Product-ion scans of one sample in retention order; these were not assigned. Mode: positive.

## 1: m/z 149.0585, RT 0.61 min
149.0594   100
137.0068   10
139.0203   9
138.0156   9
147.0338   8
105.0361   8
108.0683   7
144.9933   7
131.0864   6
125.0255   6
84.9567   6
88.9545   6
91.0581   6
102.0524   6
104.0501   6
110.0094   6
134.0313   6
110.9854   5
145.0441   5

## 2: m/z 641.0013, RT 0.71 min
641.0073   100
472.5586   53
433.1233   44
233.0404   41
581.2567   41
637.4359   41
144.0632   37
76.0391   36
582.0457   36
533.9109   35
436.0099   33
458.2827   33
462.8775   33
332.9423   32
290.9183   31
150.9294   29
596.2964   29
168.9766   27
308.8360   27
499.9746   27
138.0549   26
582.0088   26

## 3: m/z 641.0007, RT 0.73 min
602.0247   100
640.9946   68
609.8957   28
438.9213   25
482.9928   24
622.2753   22
75.0341   21
162.9704   21
467.9077   21
463.9084   20
453.1351   19
486.9496   19
517.7835   19
193.9535   18
359.2489   18
389.3598   18
514.9335   18
518.0001   18
613.3852   18
136.0607   17
341.2363   17
357.2302   16

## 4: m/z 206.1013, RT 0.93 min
188.0712   100
146.0600   24
118.0662   16
189.0764   9
144.0780   8
143.0723   6
170.0657   5
159.0898   5
147.0648   3
130.0621   3
132.0835   3
119.0708   3
85.9046   2
142.0690   2

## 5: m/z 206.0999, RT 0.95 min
188.0698   100
146.0598   36
159.0907   18
144.0794   12
118.0638   11
189.0738   10
132.0786   6
147.0627   5
143.0728   5
115.0542   4
181.9487   3
130.0640   3
95.0874   3
124.1245   3
189.1044   3
129.8428   3
125.9841   2
170.0526   2

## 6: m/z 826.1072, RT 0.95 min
622.0290   100
205.0966   47
203.0508   18
206.0999   15
540.0020   14
623.0291   13
455.9882   11
147.0674   10
448.8839   10
269.9951   9
188.0688   8
263.9560   8
644.0113   8
396.9709   8
491.8467   8
402.1170   8
645.0154   7
274.9660   6
393.9613   6
404.9699   6
413.9816   6
454.0080   6

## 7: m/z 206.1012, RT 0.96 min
188.0707   100
146.0597   74
159.0883   17
189.0733   17
144.0794   11
147.0600   9
118.0637   9
170.0594   7
160.0766   6
190.0739   5
133.0827   5
116.0422   4
148.0712   4
142.9510   4
118.0344   4
142.0636   4
119.0695   3
146.0353   3
160.0968   3
193.0117   3
147.0837   3
156.0573   3

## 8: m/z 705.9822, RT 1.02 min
644.0104   100
705.9796   29
645.0161   16
249.9330   9
659.3719   7
378.1135   7
243.9604   6
606.9415   6
186.9889   6
602.0017   6
277.0522   6
407.0651   6
311.8254   6
259.9613   5
422.2226   5
539.9614   5
289.9145   5
444.1692   5
95.0487   5
424.7711   5
677.9969   5
513.2092   4

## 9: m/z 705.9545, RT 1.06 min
644.0104   100
602.0244   13
643.9504   11
590.7746   10
478.9771   9
542.0026   9
593.9600   7
622.0139   7
644.9572   7
645.0133   7
396.0643   7
471.8990   7
528.8753   6
354.9137   6
703.3395   6
193.0246   6
271.9477   6
571.1084   6
597.9872   5
292.9910   5
421.0149   5
463.8723   5

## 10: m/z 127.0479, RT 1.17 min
84.9602   100
102.9695   58
109.0300   31
85.9613   23
113.0271   22

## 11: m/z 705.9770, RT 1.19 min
644.0091   100
705.9828   34
602.0241   12
645.0061   12
442.2924   10
498.9113   9
329.9543   7
86.0976   7
344.8726   7
388.1573   7
650.0303   7
322.9163   6
582.0307   6
403.2518   6
410.7434   6
125.9908   6
191.0019   6
321.2086   6
473.9335   6
538.0010   5
643.8511   5
315.0333   5

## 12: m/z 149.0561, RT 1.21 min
149.0597   100
105.0335   14
99.0045   8
130.0898   7
106.0336   6
93.0198   6
131.9697   5
146.0204   5

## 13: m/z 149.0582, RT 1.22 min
149.0588   100
105.0332   28
132.0043   12

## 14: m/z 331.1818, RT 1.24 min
149.0601   100
188.1260   27
331.1863   13
210.0077   11
229.1482   9
99.0792   8
238.9106   8
315.1213   8
174.1147   7
178.9429   7
219.9920   7
143.1012   7
277.1035   7
287.9616   6
173.0944   6
165.0545   5
313.2065   5
214.9393   5

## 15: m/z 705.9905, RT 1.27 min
644.0151   100
602.0206   28
644.9983   26
705.9801   22
577.9414   9
326.9000   9
622.0428   9
406.0520   9
125.9951   8
504.4434   8
611.3555   8
616.7803   8
649.9462   7
511.4019   7
582.0029   7
284.9339   7
376.0445   7
464.8799   7
311.9409   6
332.9571   6
392.9848   6
476.9758   6

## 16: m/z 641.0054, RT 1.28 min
641.0032   100
602.0210   30
638.7697   15
125.0276   11
513.2825   11
454.0218   10
582.0215   10
468.1879   10
288.0324   9
450.9991   9
426.1495   9
267.1531   8
372.8151   8
337.2062   8
393.9437   8
332.2115   8
437.1960   7
377.0219   7
385.2274   7
494.9868   7
488.9682   7
518.4186   7

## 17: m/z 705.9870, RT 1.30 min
644.0093   100
705.9810   37
643.9465   11
645.0064   9
645.0429   9
603.0243   8
589.8686   7
623.0374   6
575.4238   6
260.0450   6
332.9903   6
565.0648   5
581.1171   5
622.0641   5
140.0676   5
417.1020   5
472.1407   5
587.1682   5
432.9712   5
634.9932   5
321.8291   4
641.5190   4

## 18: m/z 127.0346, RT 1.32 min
127.0382   100
84.9597   55
84.0399   4
109.0245   3
102.9700   3

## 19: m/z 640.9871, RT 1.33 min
247.9460   100
602.0393   86
288.0095   68
477.9724   68
247.9247   59
602.0020   58
533.9628   56
622.4024   53
486.4091   51
287.9142   49
223.9895   47
518.0121   47
562.0015   47
360.9384   44
386.9292   44
270.9897   42
304.1935   42
599.9543   42
443.9437   41
453.0375   41
337.9512   39
635.2322   39

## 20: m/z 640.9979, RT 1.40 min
641.0008   100
602.0214   70
365.9323   30
429.2083   30
601.9641   30
355.9422   27
347.0784   26
173.0902   25
316.2969   25
505.8366   25
631.4911   23
416.7799   22
456.0055   22
457.9847   22
490.2252   22
533.7800   22
299.8927   21
387.1352   21
440.9761   21
99.1095   20
539.1742   20
247.9359   19

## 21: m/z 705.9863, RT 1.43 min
644.0087   100
705.9774   27
337.2164   13
602.0098   12
622.0251   10
535.1851   9
413.9684   9
453.9887   9
350.9506   8
645.0250   8
688.9071   8
248.9775   8
185.9580   7
312.6885   7
246.9348   7
252.9204   7
445.9236   7
515.9347   7
601.9592   7
250.9747   6
499.8427   6
588.6988   6

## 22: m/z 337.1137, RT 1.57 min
335.1797   100
232.9765   60
159.0046   55
285.1233   53
176.9985   47
220.0248   47
281.1015   44
151.1446   42
302.9596   38
244.1135   35

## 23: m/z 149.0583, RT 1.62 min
149.0587   100
105.0388   17
132.0031   10
140.9519   9
122.0185   7

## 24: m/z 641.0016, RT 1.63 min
641.0087   100
602.0256   28
603.0321   21
499.5513   15
226.9689   14
603.4772   13
196.9463   12
336.9191   12
465.9354   12
318.0396   11
330.9394   11
382.9483   11
187.9464   11
289.9869   10
573.8275   10
503.2924   10
622.2036   10
357.3752   9
576.1624   9
601.4570   9
637.6833   9
272.9409   9

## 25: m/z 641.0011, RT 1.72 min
640.9988   100
602.0184   76
422.8293   41
413.9777   35
331.0101   34
393.9639   33
602.1236   33
603.0054   33
417.0127   31
518.0090   31
288.9956   29
125.9938   28
520.1025   28
526.2626   28
603.0563   28
331.9452   26
365.1313   26
333.0209   24
377.2221   24
479.9980   24
618.9849   24
619.9507   24

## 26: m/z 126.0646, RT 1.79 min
84.9594   100
120.9795   21
102.9695   13
126.0655   12
124.0962   10
109.0310   7

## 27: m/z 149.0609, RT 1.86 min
149.0591   100
128.0217   19
125.0503   13
98.0284   10
105.0385   10
102.9848   8
118.0377   8
134.0512   7
132.0037   6
130.0478   6
97.0056   6
139.9852   5
97.9890   5

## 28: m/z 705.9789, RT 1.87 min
644.0137   100
645.0176   18
705.9787   15
622.0263   12
602.0146   8
683.5786   6
582.0051   5
350.0003   5
373.0864   5
405.0413   5
330.8955   4
366.8577   4
549.9274   4
268.1666   4
643.9269   4
138.0553   4
299.1316   4
611.0775   4
197.9576   4
448.8805   4
645.1589   4
579.9373   3

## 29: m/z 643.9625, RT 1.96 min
641.0061   100
641.5063   68
602.0101   54
603.0279   29
581.3104   19
115.0746   17
518.0131   17
455.9832   16
582.0211   15
642.0056   15
610.5756   14
641.1164   14
639.9621   14
267.0876   13
339.1084   13
331.1685   12
490.7379   12
491.9849   12
641.2233   12
204.0879   11
287.9414   11
149.0522   11

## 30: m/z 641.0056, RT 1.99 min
641.0063   100
602.0170   70
518.0109   23
449.2536   17
473.4094   17
533.1123   16
285.9513   16
622.0182   16
483.0161   15
508.4351   15
278.9061   14
385.9781   13
540.0026   13
622.0602   13
381.1680   13
607.4762   13
590.1068   12
638.3676   12
322.9875   12
340.2175   12
348.7391   12
352.8858   12

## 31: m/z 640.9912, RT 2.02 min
602.0288   100
603.0312   63
601.9719   57
542.0062   54
250.9262   53
282.0108   53
457.9677   49
286.9444   46
511.5249   46
599.9648   44
185.0290   43
399.2440   43
621.9848   43
347.2561   41
394.9527   41
126.0543   40
371.9628   38
423.0363   38
514.8168   38
597.0573   38
454.9991   35
284.9604   34

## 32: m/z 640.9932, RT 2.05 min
602.0244   100
314.1194   34
499.6825   34
503.7822   32
522.1255   32
561.8544   32
486.6724   29
272.9974   28
546.3310   28
611.8105   28
620.5161   27
562.0568   26
420.2454   25
504.6639   25
169.9772   24
388.9830   24
437.0105   24
426.9003   23
518.9173   23
468.8560   22
175.9406   21
238.0255   21

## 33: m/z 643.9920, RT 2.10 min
641.0064   100
602.0194   92
637.9688   33
609.1232   21
633.9456   21
372.9811   20
321.2088   19
500.6904   19
246.9240   19
346.1116   19
310.9547   17
521.9882   16
296.1348   16
298.1769   16
311.9542   16
393.9658   16
623.5695   16
168.0650   15
291.9445   15
556.8229   15
167.0192   14
579.6384   14

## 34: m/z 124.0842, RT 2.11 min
124.0880   100
99.9569   11
84.9579   8
90.9410   7
84.0476   7
102.9675   6

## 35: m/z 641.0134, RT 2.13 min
602.0288   100
641.0117   69
246.9169   49
603.0208   47
290.9287   43
140.9998   39
369.7786   39
290.9049   38
619.9396   35
374.2444   33
446.9738   33
282.0927   26
435.9818   26
496.0094   25
534.9271   25
540.0198   25
573.9559   25
288.9268   24
356.2239   24
577.9419   24
125.0687   23
280.0807   23

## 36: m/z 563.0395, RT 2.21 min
293.0133   100
311.0203   21
294.0151   20
345.0021   17
156.0075   17
292.9801   13
480.9580   9
186.0750   7
271.0329   7
373.9658   7
149.0200   7
441.1173   7
379.9661   6
487.8677   6
316.3533   6
224.0280   6
253.1069   6
224.9781   6
246.0191   6
268.9828   6
289.9980   6
358.6898   6

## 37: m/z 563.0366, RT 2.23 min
293.0136   100
294.0146   39
295.0155   16
363.0041   14
295.1183   9
306.9640   8
344.9950   8
414.9549   7
431.0383   7
425.9987   7
521.2203   7
168.0703   6
294.9882   6
337.2084   6
266.9848   6
385.2023   6
142.0471   5
263.0325   5
495.6857   5
502.8843   5
271.0323   5
343.2765   5

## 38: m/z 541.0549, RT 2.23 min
271.0315   100
156.0110   72
157.0182   20
272.0370   15
474.9589   9
345.0047   8
455.1178   8
293.0224   7
338.0492   7
449.2580   6
459.0455   6
478.9810   6
209.0466   6
219.0217   6
114.9270   5
277.0936   5
395.0798   5
481.9136   5
108.0438   5
271.9652   5
207.0119   5
305.9629   5

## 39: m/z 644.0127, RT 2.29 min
644.0177   100
602.0210   19
641.0096   16
540.0015   10
311.9455   7
355.2292   6
302.9943   6
582.0167   6
480.9663   6
603.0494   6
547.5418   5
204.9716   5
358.9533   5
506.5367   5
617.9800   4
251.0685   4
583.5198   4
269.9813   4
424.2605   4
354.0914   4
400.8549   4
499.9930   4

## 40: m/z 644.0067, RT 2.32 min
644.0097   100
641.0008   10
602.0084   9
203.0278   7
603.0440   6
622.7154   5
534.7939   5
582.0044   5
316.9524   5
525.1958   5
295.2009   4
333.1642   4
418.1807   4
587.7354   4
641.4382   4
339.9060   4
624.3679   4
198.9289   4
252.9394   4
408.0921   4
424.7385   4
488.2630   4

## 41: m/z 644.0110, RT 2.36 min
644.0111   100
602.0173   19
641.0006   13
641.5165   12
366.7533   6
582.0060   6
284.9176   5
431.4323   5
204.9755   5
414.1920   5
413.2596   5
594.8794   5
642.4424   4
195.0901   4
287.9488   4
605.0461   4
517.9921   4
606.1105   4
640.9332   4
400.8261   4
546.9909   4
486.2080   4

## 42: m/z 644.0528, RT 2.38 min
602.0286   100
640.9919   87
582.0048   49
377.1051   36
600.0425   36
308.9498   35
440.0644   34
540.0295   34
233.0526   33
522.0110   31
561.9839   31
273.1147   30
583.0169   30
307.9910   29
351.0467   29
474.4560   29
395.1877   28
546.5822   27
563.0516   27
571.2119   27
290.9233   26
500.8457   26

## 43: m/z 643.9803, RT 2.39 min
641.0063   100
602.0233   46
338.7686   33
514.9449   26
642.0175   26
501.9904   26
262.0418   25
317.9916   22
563.1537   21
304.9970   21
622.0063   20
603.0108   19
255.1216   18
521.9528   18
601.9611   18
496.5766   17
511.0320   17
582.3443   17
169.0683   17
182.9254   17
243.1779   17
355.9570   17

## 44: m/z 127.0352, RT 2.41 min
127.0387   100
84.9583   61
102.9685   18
109.0984   13
110.9762   10
82.0551   10
104.9745   6
110.0592   6
118.9660   6
84.0432   5

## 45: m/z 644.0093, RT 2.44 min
644.0115   100
602.0202   14
640.9990   10
308.9484   5
269.9424   4
641.5090   4
229.1538   4
499.6896   4
464.0424   4
371.9732   3
478.9032   3
622.0159   3
307.9693   3
559.1016   3
641.9931   3
138.0498   3
337.2094   3
534.6137   3
604.0428   3
177.0533   3
269.8988   3
164.9932   2

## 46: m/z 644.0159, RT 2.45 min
644.0119   100
602.0217   25
641.0058   19
641.5001   16
642.0014   9
582.6647   8
496.9718   7
526.2379   6
609.3490   6
169.0880   6
578.9576   6
352.0266   5
204.9728   5
244.8958   5
642.4796   5
246.9233   5
301.0683   5
380.8132   5
607.0815   5
331.9518   5
359.9404   5
406.8277   5

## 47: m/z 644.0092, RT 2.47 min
644.0107   100
641.0099   18
641.5106   9
622.0246   6
602.0225   5
252.0653   4
398.2557   4
206.1171   4
185.0375   3
213.0878   3
337.0916   3
350.3820   3
589.0127   3
241.0819   3
261.0896   3
365.2291   3
343.7151   3
358.8591   3
585.1983   3
612.2328   3
641.0643   3
168.0080   3

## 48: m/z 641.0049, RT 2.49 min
602.0250   100
641.0047   77
582.0143   35
157.0312   27
638.7526   25
470.0067   22
540.1334   22
209.1035   22
264.0962   22
274.0540   21
371.9943   21
543.9806   19
608.1155   19
310.0237   18
342.9962   18
283.8979   18
313.9431   18
554.1815   18
608.3533   18
621.2100   18
211.1463   16
268.9914   16

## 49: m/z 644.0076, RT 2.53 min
644.0101   100
641.0012   26
602.0151   10
641.5012   8
297.0196   6
641.9216   5
211.9557   5
246.9274   5
363.0331   5
387.1896   5
475.0147   5
584.2021   5
364.9803   5
273.9037   4
637.9709   4
313.8541   4
581.9759   4
378.9890   4
271.0828   4
305.0961   4
402.1113   4
622.0271   4

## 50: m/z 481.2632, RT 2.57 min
481.2652   100
291.9453   17
374.1331   17
207.0238   12
365.9989   12
375.1091   12
160.9361   11
330.0807   11
332.1223   11
336.9743   11
361.2181   11
234.0466   10
139.0439   9
284.1210   9
358.8868   9
341.1454   9
151.9855   8
384.1026   8
406.1516   8
218.0469   8
324.0913   8
338.1025   8

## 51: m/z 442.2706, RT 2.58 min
442.2726   100
206.1187   50
147.0437   19
277.1862   15
440.2440   14
207.1204   11
294.2216   10
276.2101   8
425.2458   7
220.1305   6
148.0509   6
205.1334   6
150.0559   5
294.1319   5
400.8784   4
416.9352   4
179.0149   4
295.2175   4
357.2280   3
76.9740   3
130.0907   3
181.0138   3

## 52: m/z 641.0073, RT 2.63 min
641.0026   100
495.5007   29
242.8733   28
414.9657   28
587.2784   27
381.9098   26
455.9884   26
255.9195   25
213.1217   24
350.0597   24
390.1357   24
229.0687   23
354.0320   23
423.9568   23
337.2086   22
521.1778   22
165.9388   21
269.9987   21
407.0235   20
456.0263   20
639.3459   20
274.0318   20

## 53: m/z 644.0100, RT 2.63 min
644.0130   100
602.0161   23
641.0054   16
213.1254   8
641.5046   8
597.9783   6
642.0113   6
518.0072   5
527.2904   5
468.7052   4
448.1940   4
457.0069   4
441.2024   4
583.5962   4
125.9940   3
254.0550   3
551.5131   3
617.9611   3
501.9898   3
542.0074   3
551.7919   3
242.9391   3

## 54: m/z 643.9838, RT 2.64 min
641.0063   100
602.0240   96
641.5001   60
637.1688   40
435.9897   39
380.1396   37
455.9854   36
518.0035   35
227.9575   33
268.9336   33
558.2536   33
604.0219   31
181.9551   30
273.9379   30
383.9277   30
449.0525   30
476.9675   30
599.9603   30
570.2346   29
603.0163   29
617.9850   28
266.9255   27

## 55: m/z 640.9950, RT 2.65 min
640.9993   100
602.0260   34
324.3911   27
487.0733   22
592.6851   22
539.9927   21
219.9438   19
233.0286   18
536.1923   17
464.0014   16
637.9661   16
248.0311   15
248.9114   15
286.0982   14
314.9541   14
407.1291   14
496.9219   14
573.2553   14
600.3840   14
195.0108   14
310.8015   14
496.4570   14

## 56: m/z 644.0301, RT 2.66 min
602.0146   100
641.5015   86
269.9900   43
640.8811   38
337.2045   34
286.9392   33
637.9861   33
442.9691   30
458.0235   29
418.0776   28
418.2146   28
98.0594   27
217.0358   27
268.9236   27
332.9445   27
449.6905   27
541.3637   27
599.0981   27
320.0630   26
479.9848   26
622.0389   26
638.9547   26

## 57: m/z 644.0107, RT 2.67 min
644.0097   100
602.0251   12
640.9888   10
622.0242   7
457.9903   7
262.9729   6
213.1248   5
641.5045   5
641.2263   5
167.9353   4
273.2719   4
365.1102   4
287.9524   4
552.5662   4
635.2803   4
266.0786   4
265.8578   4
332.1564   4
431.2292   4
508.0484   4
311.1493   4
414.6819   4

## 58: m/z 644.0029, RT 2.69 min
644.0060   100
640.9979   21
602.0311   9
641.5406   6
134.0175   6
566.2734   6
140.0537   6
185.9477   6
502.2000   5
314.7651   5
351.1315   5
544.1043   5
556.8079   5
622.0403   5
184.0054   4
185.0977   4
365.1501   4
507.5491   4
594.8159   4
637.9911   4
226.1159   4
426.0853   4

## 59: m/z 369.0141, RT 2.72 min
357.2398   100
348.6675   98
161.0468   66
188.0523   58
86.0941   57
327.9984   57
193.0151   55
238.9346   53
305.9163   53
175.9718   51
236.0466   47
351.9619   47
296.9370   45
331.9585   45
131.0517   43
165.0456   43
367.2095   43
144.0760   42
219.9092   36
367.1621   36

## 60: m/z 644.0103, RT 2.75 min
644.0109   100
640.9984   11
641.5043   5
640.7305   4
602.0648   4
485.1588   3
642.0213   3
522.0006   3
540.0114   3
525.2042   3
602.0132   3
456.9848   3
427.0495   2
582.0407   2
518.0292   2
280.9444   2
300.9854   2
308.9403   2
582.4777   2
603.0355   2
630.9892   2
294.9402   2

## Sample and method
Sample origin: Homo sapiens
Mass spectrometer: impact
Sample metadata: clinical group: healthy; method: C18 reverse phase, ESI positive, Maxis Impact HD; extract: ethanol-water (9:1); time: day 12; material: feces
Study: Malawi Legume Study
MassIVE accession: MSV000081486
